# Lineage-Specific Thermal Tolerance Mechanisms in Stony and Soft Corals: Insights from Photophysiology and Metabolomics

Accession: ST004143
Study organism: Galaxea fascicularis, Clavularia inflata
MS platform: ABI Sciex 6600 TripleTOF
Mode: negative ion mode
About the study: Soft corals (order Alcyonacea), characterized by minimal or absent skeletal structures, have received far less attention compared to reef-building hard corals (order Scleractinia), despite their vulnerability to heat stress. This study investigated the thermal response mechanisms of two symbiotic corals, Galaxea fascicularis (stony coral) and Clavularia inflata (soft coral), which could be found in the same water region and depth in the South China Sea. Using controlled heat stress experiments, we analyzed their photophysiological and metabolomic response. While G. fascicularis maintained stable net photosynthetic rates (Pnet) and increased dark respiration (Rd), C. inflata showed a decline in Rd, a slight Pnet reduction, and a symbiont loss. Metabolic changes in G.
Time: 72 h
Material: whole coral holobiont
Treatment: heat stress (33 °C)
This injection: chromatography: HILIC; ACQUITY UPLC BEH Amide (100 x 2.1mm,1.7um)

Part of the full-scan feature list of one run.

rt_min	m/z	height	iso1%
5.10	419.156	9.4e5	-
5.10	290.993	5.8e5	-
5.13	197.808	3.8e6	-
5.13	195.811	3.2e6	-
5.13	199.805	1.9e6	-
5.13	167.021	6.3e5	-
5.15	79.030	4.7e6	-
5.15	112.015	3.0e6	-
5.15	102.056	5.2e5	-
5.16	181.072	4.9e6	5
5.16	369.121	1.1e6	-
5.16	114.056	1.1e6	-
5.16	304.034	7.4e5	-
5.16	371.137	7.2e5	-
5.16	396.124	6.8e5	-
5.16	163.061	5.0e5	-
5.17	87.020	5.1e6	-
5.17	127.051	3.3e6	-
5.17	314.121	2.0e6	23
5.17	254.112	2.0e6	-
5.17	330.098	1.7e6	13
5.17	367.207	9.4e5	-
5.17	472.110	6.9e5	-
5.17	209.042	6.2e5	-
5.17	272.035	5.6e5	-
5.17	427.216	5.4e5	-
5.17	456.132	5.1e5	38
5.18	315.039	1.7e6	-
5.19	331.071	3.6e6	-
5.19	168.981	9.1e5	-
5.19	182.032	8.9e5	-
5.23	441.018	7.8e5	32
5.23	213.077	7.7e5	-
5.24	359.015	3.1e6	24
5.24	374.992	1.5e6	12
5.24	195.906	1.2e6	-
5.24	344.039	5.8e5	-
5.24	365.032	5.1e5	-
5.25	194.906	8.2e6	-
5.25	141.031	1.5e6	-
5.25	168.015	1.2e6	-
5.25	341.999	7.4e5	-
5.25	199.098	7.2e5	-
5.25	301.027	5.8e5	-
5.26	116.929	8.0e6	-
5.26	159.041	4.4e6	5
5.26	117.929	9.1e5	-
5.27	343.037	1.7e6	-
5.27	154.966	1.5e6	-
5.27	96.960	5.2e5	-
5.27	361.011	5.2e5	-
5.28	144.030	2.2e6	-
5.28	283.029	1.3e6	20
5.28	236.990	1.1e6	-
5.28	501.027	5.9e5	-
5.29	82.030	2.8e6	-
5.29	183.078	7.5e5	-
5.30	99.020	9.7e6	-
5.30	197.808	3.8e6	-
5.30	195.811	2.9e6	-
5.30	199.805	1.7e6	-
5.30	117.021	1.5e6	-
5.30	222.044	1.3e6	-
5.30	225.088	5.9e5	-
5.33	407.000	3.9e6	12
5.33	229.108	8.1e5	-
5.33	491.079	7.5e5	36
5.33	441.142	6.6e5	-
5.33	160.062	5.0e5	-
5.34	82.030	3.0e6	-
5.34	122.976	1.8e6	-
5.34	311.122	1.4e6	-
5.34	226.070	1.4e6	-
5.34	72.993	1.2e6	-
5.34	105.019	1.1e6	-
5.34	207.051	9.9e5	-
5.34	166.048	6.8e5	-
5.34	478.153	5.7e5	47
5.34	265.094	5.6e5	-
5.35	289.070	9.5e6	10
5.35	398.167	8.9e6	17
5.35	226.057	7.8e6	14
5.35	311.110	6.8e6	20
5.35	243.992	6.2e6	-
5.35	295.119	6.1e6	15
5.35	87.020	5.5e6	-
5.35	129.019	4.1e6	6
5.35	87.009	3.9e6	-
5.35	242.035	3.8e6	10
5.35	251.129	3.4e6	19
5.35	112.015	3.1e6	-
5.35	205.000	2.1e6	-
5.35	113.036	2.0e6	-
5.35	302.056	1.9e6	13
5.35	122.036	1.7e6	-
5.35	515.179	1.7e6	-
5.35	409.077	1.2e6	26
5.35	420.136	1.2e6	-
5.35	71.014	1.2e6	-
5.35	393.100	1.1e6	40
